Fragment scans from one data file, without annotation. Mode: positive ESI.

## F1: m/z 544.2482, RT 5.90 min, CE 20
<peaks>
[166.123, 999]
[148.112, 168]
</peaks>

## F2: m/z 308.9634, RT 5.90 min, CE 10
<peaks>
[245.001, 999]
[291.010, 712]
[217.006, 540]
[136.062, 264]
[308.963, 205]
[247.017, 175]
[205.990, 93]
[263.011, 59]
[193.990, 50]
[203.975, 42]
[113.964, 38]
[137.065, 33]
[221.985, 33]
[290.142, 30]
[178.228, 28]
[273.116, 24]
[201.011, 23]
</peaks>

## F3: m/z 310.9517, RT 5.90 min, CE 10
<peaks>
[230.995, 999]
[310.951, 466]
[249.006, 69]
[231.998, 57]
[215.023, 55]
[229.987, 54]
[292.978, 44]
[141.000, 36]
[212.984, 34]
[283.175, 27]
[270.991, 21]
</peaks>

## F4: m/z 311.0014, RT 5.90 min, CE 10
<peaks>
[287.985, 999]
[311.001, 822]
[292.991, 325]
[269.974, 259]
[305.996, 249]
[265.050, 124]
[247.039, 102]
[266.045, 96]
[248.035, 82]
[283.173, 73]
[224.024, 55]
[245.001, 37]
[206.012, 33]
[132.044, 31]
[250.015, 27]
[144.066, 24]
[156.077, 24]
[217.007, 22]
</peaks>

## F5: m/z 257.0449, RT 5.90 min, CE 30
<peaks>
[189.044, 999]
[171.033, 184]
[207.055, 145]
[233.034, 98]
[215.023, 61]
[141.983, 32]
[212.060, 31]
[190.003, 29]
[56.965, 29]
[203.060, 28]
[164.999, 24]
</peaks>

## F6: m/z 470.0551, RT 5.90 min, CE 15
<peaks>
[257.045, 999]
[330.065, 590]
[337.002, 223]
[275.055, 195]
[410.023, 178]
[390.099, 133]
[348.076, 70]
[330.007, 45]
[428.034, 23]
[390.071, 23]
[294.068, 22]
[390.126, 21]
</peaks>

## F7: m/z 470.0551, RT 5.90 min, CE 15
<peaks>
[257.045, 999]
[330.066, 625]
[337.002, 215]
[275.056, 150]
[410.023, 143]
[390.099, 111]
[390.124, 74]
[348.077, 61]
[390.075, 51]
[330.007, 41]
[395.060, 38]
[337.027, 33]
[275.082, 28]
[372.113, 26]
[403.894, 26]
[294.108, 24]
[355.038, 24]
[367.061, 24]
</peaks>

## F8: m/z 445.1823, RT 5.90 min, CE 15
<peaks>
[445.182, 999]
[330.007, 36]
[311.996, 30]
[427.171, 16]
[403.027, 12]
[385.017, 10]
</peaks>

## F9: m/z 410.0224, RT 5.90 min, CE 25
<peaks>
[215.023, 999]
[330.065, 711]
[171.033, 281]
[233.034, 257]
[286.076, 220]
[189.044, 150]
[197.012, 141]
[304.086, 89]
[348.076, 85]
[153.023, 43]
[234.113, 36]
[287.985, 34]
[302.070, 33]
[410.024, 29]
[346.060, 27]
[234.076, 26]
[294.961, 21]
</peaks>

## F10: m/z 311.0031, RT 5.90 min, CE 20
<peaks>
[287.985, 999]
[224.024, 431]
[269.975, 323]
[283.170, 285]
[206.013, 240]
[305.996, 183]
[265.159, 151]
[247.040, 74]
[229.029, 66]
[250.015, 64]
[265.050, 59]
[242.034, 54]
[156.077, 53]
[267.175, 48]
[232.005, 42]
[182.064, 35]
[188.003, 34]
[164.071, 32]
</peaks>

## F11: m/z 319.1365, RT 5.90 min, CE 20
<peaks>
[319.137, 999]
[227.089, 883]
[230.085, 67]
[196.097, 57]
[198.087, 54]
[301.119, 45]
[199.091, 45]
[190.127, 39]
[273.222, 30]
[189.123, 29]
[115.037, 28]
[301.176, 27]
[132.045, 19]
[143.118, 18]
</peaks>

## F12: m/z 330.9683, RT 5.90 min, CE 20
<peaks>
[226.015, 999]
[224.000, 656]
[196.005, 654]
[251.010, 610]
[208.005, 406]
[216.055, 391]
[307.940, 258]
[269.021, 235]
[234.065, 230]
[241.101, 195]
[267.005, 187]
[196.988, 143]
[242.010, 131]
[216.026, 118]
[215.023, 113]
[239.010, 100]
[242.104, 86]
[171.033, 77]
</peaks>

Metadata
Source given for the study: Homo sapiens
Title: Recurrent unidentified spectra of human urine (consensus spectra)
